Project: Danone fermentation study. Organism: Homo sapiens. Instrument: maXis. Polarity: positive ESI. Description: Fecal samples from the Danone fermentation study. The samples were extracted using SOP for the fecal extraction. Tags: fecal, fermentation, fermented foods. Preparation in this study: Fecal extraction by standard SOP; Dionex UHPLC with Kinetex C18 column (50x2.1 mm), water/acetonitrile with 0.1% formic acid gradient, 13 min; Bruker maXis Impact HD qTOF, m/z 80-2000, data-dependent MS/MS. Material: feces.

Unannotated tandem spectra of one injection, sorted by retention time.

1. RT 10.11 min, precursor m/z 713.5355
401.2296 <75>; 402.2301 <22>; 429.2629 <10>; 709.9745 <12>; 710.5625 <11>; 710.8109 <16>; 711.1371 <23>; 711.4730 <18>; 711.5784 <19>; 713.5344 <100>

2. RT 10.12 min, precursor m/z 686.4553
87.0443 <13>; 117.0867 <12>; 401.2268 <12>; 403.2458 <29>; 667.4547 <21>; 667.7864 <32>; 668.1281 <14>; 683.5125 <11>; 684.4855 <13>; 686.4550 <100>

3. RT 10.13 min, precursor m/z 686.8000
87.0423 <8>; 175.1288 <8>; 337.1061 <7>; 403.2368 <14>; 417.2630 <8>; 667.4616 <9>; 667.7951 <12>; 668.1274 <14>; 683.4912 <8>; 686.8008 <100>

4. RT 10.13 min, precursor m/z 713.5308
401.2270 <100>; 402.2350 <32>; 709.9817 <14>; 710.5605 <12>; 710.8078 <47>; 711.1434 <23>; 711.4418 <10>; 711.4903 <25>; 711.5660 <24>; 713.5325 <77>

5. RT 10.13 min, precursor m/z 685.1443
99.0798 <36>; 175.1305 <45>; 273.1864 <36>; 403.2444 <100>; 667.4489 <29>; 682.4486 <37>; 682.5557 <37>; 683.4490 <32>; 683.4800 <33>; 683.5219 <39>

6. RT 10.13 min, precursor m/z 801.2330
87.0433 <38>; 485.2809 <16>; 495.3222 <15>; 736.5151 <16>; 783.5290 <20>; 783.8948 <34>; 797.5883 <60>; 798.6008 <31>; 799.6151 <100>; 801.2246 <37>

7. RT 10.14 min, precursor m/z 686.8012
81.0282 <7>; 117.0891 <10>; 215.1462 <6>; 401.2315 <9>; 403.2420 <7>; 667.4228 <6>; 667.4669 <13>; 667.7905 <9>; 684.4703 <6>; 686.8002 <100>

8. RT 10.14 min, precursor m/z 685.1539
115.0733 <49>; 117.0918 <68>; 215.1448 <58>; 233.1694 <50>; 267.1761 <81>; 285.8534 <81>; 403.2485 <100>; 682.5872 <46>; 683.4687 <57>; 683.5485 <70>

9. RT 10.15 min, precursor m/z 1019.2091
337.1039 <9>; 679.4843 <12>; 989.6834 <11>; 990.2009 <15>; 990.7009 <11>; 1015.7183 <25>; 1016.7170 <15>; 1017.2103 <9>; 1017.7046 <75>; 1019.2084 <100>

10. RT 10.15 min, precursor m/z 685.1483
81.0317 <66>; 117.0883 <80>; 186.1219 <78>; 233.1705 <66>; 267.1740 <76>; 305.8766 <53>; 367.1370 <55>; 447.3004 <78>; 667.7847 <76>; 683.5320 <100>

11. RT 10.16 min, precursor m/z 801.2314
87.0452 <51>; 117.0934 <22>; 747.4957 <14>; 783.5456 <13>; 797.5957 <36>; 798.6043 <22>; 799.2291 <19>; 799.5775 <40>; 799.6295 <100>; 801.2229 <45>

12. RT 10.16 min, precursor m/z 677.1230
99.0806 <7>; 337.1054 <68>; 338.1072 <10>; 365.1365 <100>; 366.1444 <13>; 673.5092 <8>; 674.4904 <6>; 674.5366 <8>; 675.5165 <9>; 677.1252 <25>

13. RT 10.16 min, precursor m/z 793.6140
101.0707 <27>; 269.2449 <19>; 325.2156 <19>; 747.4808 <19>; 789.5376 <28>; 790.5950 <30>; 791.2206 <20>; 791.5317 <51>; 792.0356 <48>; 793.6165 <100>

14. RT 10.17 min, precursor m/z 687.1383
117.0908 <5>; 233.1748 <4>; 247.8336 <6>; 403.2484 <7>; 667.4521 <8>; 684.4724 <6>; 685.1490 <6>; 685.4372 <27>; 685.5319 <11>; 687.1364 <100>

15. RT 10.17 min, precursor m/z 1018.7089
87.0449 <5>; 331.2108 <4>; 680.4601 <5>; 995.6778 <5>; 1014.7599 <4>; 1015.2184 <13>; 1015.7166 <11>; 1016.2303 <12>; 1016.7277 <15>; 1018.7070 <100>

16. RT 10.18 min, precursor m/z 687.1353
87.0418 <4>; 117.0901 <4>; 186.1217 <6>; 403.2448 <5>; 679.4611 <4>; 684.8093 <5>; 685.1447 <7>; 685.4224 <12>; 685.5104 <6>; 687.1359 <100>

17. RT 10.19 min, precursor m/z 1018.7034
87.0435 <4>; 679.4557 <4>; 737.4965 <4>; 994.6795 <3>; 995.1793 <3>; 1015.2230 <9>; 1015.6983 <8>; 1016.2243 <14>; 1016.7338 <17>; 1018.7039 <100>

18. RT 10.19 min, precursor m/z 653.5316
175.1284 <2>; 317.1731 <2>; 336.9789 <2>; 337.1031 <100>; 338.1071 <24>; 586.5189 <2>; 651.4402 <4>; 651.4904 <3>; 651.9633 <2>; 653.5300 <31>

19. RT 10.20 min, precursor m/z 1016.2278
87.0445 <24>; 99.0789 <23>; 563.3752 <39>; 621.4193 <24>; 853.5663 <19>; 854.5964 <21>; 995.1904 <44>; 995.6815 <20>; 1013.7653 <22>; 1016.2202 <100>

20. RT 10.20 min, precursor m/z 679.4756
87.0436 <7>; 337.1038 <59>; 338.1047 <8>; 365.1358 <100>; 366.1395 <31>; 676.7863 <16>; 677.1180 <33>; 677.4154 <30>; 677.4623 <23>; 677.7969 <8>

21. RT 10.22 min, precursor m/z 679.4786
117.0899 <7>; 267.1800 <7>; 337.1047 <47>; 338.1107 <10>; 365.1371 <100>; 366.1404 <20>; 676.7888 <18>; 677.1231 <26>; 677.4082 <23>; 677.4598 <16>

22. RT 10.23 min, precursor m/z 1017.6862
87.0431 <14>; 117.0879 <6>; 737.5015 <6>; 795.5432 <7>; 994.6755 <5>; 995.1816 <7>; 1013.7236 <6>; 1015.2117 <20>; 1015.7073 <22>; 1017.6816 <100>

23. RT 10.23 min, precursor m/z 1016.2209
87.0430 <69>; 157.1214 <27>; 371.2336 <27>; 679.4659 <31>; 795.5485 <43>; 854.5922 <31>; 994.6711 <35>; 995.1853 <37>; 995.6863 <28>; 1016.2256 <100>

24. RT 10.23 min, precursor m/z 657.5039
87.0428 <6>; 317.1713 <70>; 318.1725 <9>; 361.2341 <8>; 373.2342 <10>; 654.4332 <8>; 654.5327 <33>; 654.9330 <12>; 655.5067 <15>; 657.5076 <100>

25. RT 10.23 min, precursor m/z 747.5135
419.2488 <19>; 701.5122 <100>; 702.5130 <63>; 743.5704 <11>; 744.4945 <18>; 744.5665 <19>; 744.6266 <9>; 744.8354 <17>; 745.1808 <20>; 745.5705 <14>

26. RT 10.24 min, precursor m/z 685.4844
87.0434 <28>; 117.0917 <48>; 186.1234 <30>; 267.1772 <30>; 403.2463 <29>; 447.2908 <31>; 563.3754 <31>; 621.4172 <32>; 679.4634 <33>; 685.4857 <100>

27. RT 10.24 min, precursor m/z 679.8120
81.0307 <9>; 117.0903 <18>; 337.1033 <43>; 365.1346 <100>; 366.1400 <24>; 389.2487 <9>; 447.2933 <9>; 676.7877 <16>; 677.1207 <20>; 677.4092 <23>

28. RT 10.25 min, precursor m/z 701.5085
307.2639 <5>; 419.2523 <28>; 420.2586 <7>; 698.4621 <21>; 698.5618 <12>; 698.9476 <32>; 699.4716 <29>; 699.5811 <5>; 699.9706 <16>; 701.5101 <100>

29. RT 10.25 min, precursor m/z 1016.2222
87.0455 <26>; 117.0909 <15>; 621.4167 <13>; 679.4561 <20>; 737.5057 <19>; 994.6757 <18>; 995.1805 <18>; 995.6843 <11>; 1012.7195 <11>; 1016.2293 <100>

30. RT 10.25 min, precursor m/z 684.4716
81.0305 <63>; 87.0444 <100>; 99.0794 <76>; 117.0913 <75>; 267.1783 <67>; 305.8725 <86>; 389.2498 <69>; 447.2933 <87>; 467.3045 <65>; 679.4588 <87>
